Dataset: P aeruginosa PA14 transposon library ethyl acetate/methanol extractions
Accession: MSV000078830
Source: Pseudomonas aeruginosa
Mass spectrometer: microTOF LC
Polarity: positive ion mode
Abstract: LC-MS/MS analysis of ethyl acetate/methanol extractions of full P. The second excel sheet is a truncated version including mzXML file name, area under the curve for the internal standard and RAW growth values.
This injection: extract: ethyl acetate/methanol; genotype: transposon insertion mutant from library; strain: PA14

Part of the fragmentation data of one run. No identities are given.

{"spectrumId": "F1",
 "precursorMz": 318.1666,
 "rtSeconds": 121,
 "mz_array": [65.977,72.082,84.040,84.079,97.091,116.090,120.084,125.072,142.078,153.078,158.120,173.128,181.100,217.124,227.117,240.140,244.165,255.103,265.136,282.153,300.167,301.168],
 "intensity_array": [13,10,12,25,10,11,19,32,11,18,11,14,13,11,51,11,60,22,11,13,100,24]}

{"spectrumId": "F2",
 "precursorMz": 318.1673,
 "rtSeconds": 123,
 "mz_array": [70.062,84.079,86.092,98.061,120.080,125.070,153.102,158.088,159.075,160.078,181.100,190.036,203.121,217.140,226.144,227.119,228.120,244.163,255.114,283.133,300.171,301.171],
 "intensity_array": [12,22,9,8,28,26,32,7,8,6,16,6,9,6,7,46,15,11,15,7,100,21]}

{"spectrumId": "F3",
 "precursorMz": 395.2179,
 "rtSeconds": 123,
 "mz_array": [86.104,110.070,155.094,168.091,169.092,181.096,199.104,211.144,217.120,219.071,223.156,244.135,245.115,248.112,249.096,266.126,268.132,302.153,322.173,328.138,345.167,363.171],
 "intensity_array": [11,45,53,12,19,12,15,27,28,11,11,11,13,14,37,100,13,16,18,35,13,28]}

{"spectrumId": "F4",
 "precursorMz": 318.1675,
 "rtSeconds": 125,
 "mz_array": [84.080,120.077,125.072,130.069,147.112,152.072,153.104,154.099,160.078,181.097,199.111,203.124,209.099,217.134,227.121,228.119,244.169,246.174,254.131,255.113,300.169,301.172],
 "intensity_array": [12,11,25,17,12,13,21,15,9,15,21,17,9,24,65,14,18,8,13,24,100,23]}

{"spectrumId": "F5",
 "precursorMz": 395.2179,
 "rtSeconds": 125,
 "mz_array": [110.070,155.092,156.086,176.076,207.125,211.148,217.117,220.120,221.107,222.110,246.134,248.110,249.100,250.105,266.125,267.127,303.174,314.165,315.177,322.171,328.141,339.201],
 "intensity_array": [62,57,10,13,12,10,52,15,9,11,12,10,34,11,100,13,11,12,13,14,12,16]}

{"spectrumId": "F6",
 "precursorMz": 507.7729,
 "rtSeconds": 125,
 "mz_array": [70.061,110.071,155.090,191.083,208.109,217.118,218.118,237.122,238.120,266.128,314.174,315.167,328.186,345.175,346.150,363.177,364.182,446.204,473.226,474.220,475.223,491.234],
 "intensity_array": [9,12,19,19,12,100,10,10,10,24,57,13,13,15,29,26,9,10,13,18,16,10]}

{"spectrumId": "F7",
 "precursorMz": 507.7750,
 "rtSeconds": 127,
 "mz_array": [110.071,155.091,181.096,208.112,209.099,217.118,218.121,236.127,237.116,249.105,266.122,272.140,300.149,314.170,315.173,318.156,328.180,345.167,346.157,363.176,474.212,491.234],
 "intensity_array": [25,33,14,13,13,100,12,11,10,16,37,13,10,78,11,14,13,28,22,32,39,12]}

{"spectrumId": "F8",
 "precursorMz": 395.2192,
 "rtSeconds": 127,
 "mz_array": [70.063,110.070,120.080,155.092,156.099,176.078,193.097,195.113,199.106,204.078,217.117,226.093,244.130,248.118,249.094,266.122,267.135,296.159,328.146,339.198,345.167,363.177],
 "intensity_array": [15,39,11,60,11,10,13,19,12,9,28,10,10,14,38,100,18,9,11,19,23,14]}

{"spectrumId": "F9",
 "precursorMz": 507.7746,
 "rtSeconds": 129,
 "mz_array": [110.070,155.090,181.093,191.079,208.106,217.116,218.121,235.117,266.123,300.143,314.169,315.167,328.175,345.164,346.146,363.173,364.183,446.220,473.215,474.205,475.201,491.231],
 "intensity_array": [17,28,13,16,20,100,9,13,27,9,63,14,14,25,23,37,11,10,16,47,10,15]}

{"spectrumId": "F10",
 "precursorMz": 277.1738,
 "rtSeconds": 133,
 "mz_array": [70.062,84.043,86.095,98.061,127.059,130.049,137.070,142.099,147.075,151.119,152.056,167.150,169.133,183.149,193.134,194.135,209.148,211.141,227.099,244.125,245.125,264.209],
 "intensity_array": [40,20,24,20,5,17,26,6,35,15,7,6,25,100,9,5,5,42,14,16,9,16]}

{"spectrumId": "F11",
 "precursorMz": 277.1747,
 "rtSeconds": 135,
 "mz_array": [70.062,84.043,86.095,115.088,130.055,131.049,137.072,142.109,147.072,151.122,169.137,183.150,184.148,194.134,197.130,202.084,211.143,212.151,227.105,244.129,245.136,264.208],
 "intensity_array": [37,18,31,8,21,13,23,11,9,9,21,100,11,12,15,8,70,11,35,13,11,17]}

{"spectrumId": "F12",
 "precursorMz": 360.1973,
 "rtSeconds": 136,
 "mz_array": [69.912,70.062,71.057,86.098,104.052,120.075,121.082,146.118,176.085,181.097,183.046,183.144,201.120,217.138,229.155,230.161,244.123,247.113,263.132,265.782,312.198,318.207],
 "intensity_array": [3,7,4,4,25,4,5,4,4,8,4,4,6,5,100,22,4,13,7,4,10,4]}
